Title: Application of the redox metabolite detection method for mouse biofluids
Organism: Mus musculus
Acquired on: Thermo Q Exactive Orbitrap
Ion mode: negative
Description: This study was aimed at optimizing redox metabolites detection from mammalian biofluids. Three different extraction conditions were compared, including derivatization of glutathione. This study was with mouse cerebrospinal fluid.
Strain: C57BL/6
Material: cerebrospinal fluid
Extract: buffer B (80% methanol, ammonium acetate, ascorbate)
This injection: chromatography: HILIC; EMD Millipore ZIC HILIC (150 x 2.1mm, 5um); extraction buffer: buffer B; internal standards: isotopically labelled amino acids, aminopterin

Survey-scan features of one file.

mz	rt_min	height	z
220.936	9.77	2.8e4	-
201.041	9.77	2.7e4	-
266.151	9.77	2.5e4	-
279.053	9.79	1.2e5	-
364.991	9.79	2.6e4	-
201.004	9.80	5.1e4	-
294.135	9.80	2.9e4	-
188.955	9.80	2.4e4	-
166.015	9.80	2.2e4	-
228.932	9.82	1.5e5	-
122.968	9.82	1.1e5	-
166.999	9.82	6.6e4	-
234.026	9.82	5.3e4	-
105.936	9.82	3.3e4	-
123.009	9.82	3.2e4	-
112.040	9.82	2.8e4	-
132.030	9.82	2.4e4	-
264.987	9.84	2.7e4	-
159.023	9.85	1.1e5	-
206.950	9.85	1.0e5	-
243.015	9.85	8.6e4	1
204.913	9.85	5.6e4	-
199.015	9.85	4.6e4	-
137.987	9.85	2.6e4	-
278.052	9.87	3.0e4	-
229.035	9.87	2.7e4	-
236.063	9.87	2.2e4	-
163.075	9.87	2.2e4	-
304.980	9.87	2.1e4	-
131.083	9.90	1.3e5	-
174.089	9.90	1.3e5	-
279.053	9.90	9.4e4	-
96.978	9.90	8.8e4	-
160.025	9.90	4.5e4	-
196.070	9.90	3.4e4	-
136.863	9.90	2.9e4	-
130.999	9.90	2.4e4	-
183.103	9.90	2.3e4	-
199.134	9.90	2.2e4	-
322.078	9.92	4.6e4	-
194.940	9.92	4.5e4	-
305.071	9.92	3.4e4	-
171.007	9.97	2.2e5	-
134.047	9.97	4.3e4	-
192.989	9.97	2.8e4	-
182.991	9.97	2.3e4	-
212.075	9.97	2.3e4	-
121.041	9.97	2.2e4	-
257.925	9.97	2.1e4	-
250.948	10.00	3.2e4	-
115.004	10.03	1.7e5	-
87.009	10.03	1.7e5	-
279.054	10.03	1.4e5	-
257.982	10.03	7.2e4	-
140.966	10.03	5.8e4	-
158.994	10.03	4.3e4	-
426.938	10.03	3.6e4	-
136.975	10.03	3.0e4	-
364.992	10.03	2.8e4	-
127.999	10.03	2.7e4	-
397.966	10.03	2.5e4	-
146.046	10.03	2.5e4	-
117.056	10.03	2.5e4	-
396.972	10.03	2.4e4	-
295.886	10.03	2.3e4	-
239.004	10.03	2.3e4	-
260.993	10.03	2.3e4	-
144.031	10.03	2.2e4	-
223.135	10.03	2.2e4	-
251.016	10.03	2.2e4	-
233.925	10.03	2.1e4	-
231.015	10.05	5.6e4	-
165.060	10.07	1.1e5	-
96.978	10.07	1.1e5	-
157.015	10.07	4.9e4	-
94.984	10.07	4.8e4	-
226.031	10.07	4.4e4	-
219.015	10.07	3.6e4	-
249.034	10.07	3.5e4	-
351.103	10.07	3.3e4	-
130.023	10.07	3.0e4	-
124.988	10.07	2.8e4	-
227.130	10.07	2.1e4	-
274.105	10.11	2.2e5	1
186.039	10.11	1.3e5	-
101.024	10.11	1.1e5	-
134.047	10.11	3.8e4	-
78.959	10.11	3.6e4	-
261.097	10.11	3.2e4	-
209.031	10.11	3.2e4	-
268.030	10.11	2.8e4	-
90.028	10.11	2.3e4	-
338.022	10.11	2.2e4	-
100.986	10.14	2.0e5	-
110.025	10.14	1.3e5	-
99.009	10.14	1.1e5	-
210.029	10.14	9.8e4	-
232.011	10.14	6.0e4	-
296.087	10.14	5.8e4	-
137.036	10.14	4.5e4	-
245.031	10.14	4.1e4	-
100.004	10.14	3.2e4	-
292.003	10.14	3.1e4	-
293.985	10.14	2.6e4	-
148.962	10.14	2.5e4	-
231.051	10.18	2.1e5	1
232.925	10.18	1.4e5	-
180.958	10.18	1.0e5	-
280.905	10.18	2.9e4	-
125.900	10.18	2.8e4	-
210.932	10.18	2.7e4	-
222.915	10.22	1.3e5	-
145.014	10.22	1.3e5	-
246.930	10.22	6.7e4	1
262.908	10.22	5.3e4	-
334.897	10.22	4.0e4	-
320.896	10.22	3.5e4	-
312.902	10.22	2.9e4	-
310.878	10.22	2.6e4	-
105.019	10.25	2.3e5	-
90.971	10.25	2.2e5	-
279.053	10.25	1.7e5	-
188.940	10.25	1.5e5	-
328.880	10.25	4.9e4	-
155.947	10.25	4.1e4	-
298.914	10.25	4.1e4	-
172.025	10.25	2.5e4	-
162.960	10.29	1.1e5	-
134.047	10.29	3.9e4	-
123.057	10.29	2.7e4	-
156.943	10.32	1.7e5	-
145.014	10.32	1.0e5	-
241.036	10.32	6.6e4	-
258.921	10.32	6.5e4	-
174.955	10.32	5.5e4	-
294.904	10.32	4.4e4	-
184.968	10.32	4.0e4	-
93.019	10.32	3.7e4	-
244.906	10.32	3.7e4	-
144.030	10.32	2.5e4	-
154.998	10.32	2.3e4	-
158.976	10.32	2.3e4	-
96.978	10.36	1.0e5	-
173.958	10.36	9.0e4	-
125.900	10.36	3.4e4	-
226.997	10.36	2.4e4	-
114.936	10.36	2.4e4	-
261.029	10.38	3.2e4	-
269.013	10.40	5.3e4	-
188.020	10.40	3.0e4	-
396.116	10.40	2.6e4	-
212.002	10.40	2.6e4	-
297.107	10.40	2.2e4	-
247.031	10.43	1.8e5	-
336.899	10.43	2.7e4	-
94.984	10.43	2.6e4	-
278.959	10.43	2.2e4	-
275.125	10.45	1.2e5	1
313.931	10.47	5.1e4	-
372.057	10.47	4.8e4	-
185.021	10.47	4.1e4	-
304.951	10.47	4.0e4	-
326.933	10.47	3.6e4	-
310.902	10.47	3.6e4	-
292.892	10.47	3.4e4	-
134.047	10.47	3.1e4	-
242.031	10.47	2.9e4	-
360.908	10.47	2.6e4	-
304.068	10.49	1.3e5	1
376.998	10.49	4.4e4	-
114.020	10.51	6.8e4	-
398.980	10.51	6.2e4	-
320.916	10.51	3.9e4	-
195.987	10.51	3.2e4	-
428.007	10.51	2.8e4	-
299.044	10.51	2.4e4	-
199.990	10.51	2.2e4	-
238.966	10.51	2.2e4	-
194.976	10.51	2.2e4	-
153.092	10.51	2.1e4	-
128.035	10.54	1.8e5	-
86.025	10.54	1.7e5	-
193.036	10.54	1.1e5	-
174.005	10.54	1.0e5	-
130.015	10.54	9.4e4	-
206.031	10.54	7.9e4	-
102.020	10.54	7.8e4	-
420.962	10.54	7.4e4	-
280.978	10.54	6.3e4	-
145.012	10.54	6.0e4	-
254.944	10.54	4.5e4	-
406.903	10.54	4.5e4	-
228.013	10.54	4.3e4	-
232.962	10.54	2.6e4	-
107.024	10.54	2.4e4	-
273.025	10.54	2.4e4	-
307.989	10.54	2.2e4	-
238.979	10.56	5.8e4	-
187.025	10.58	1.2e5	-
279.053	10.58	1.0e5	-
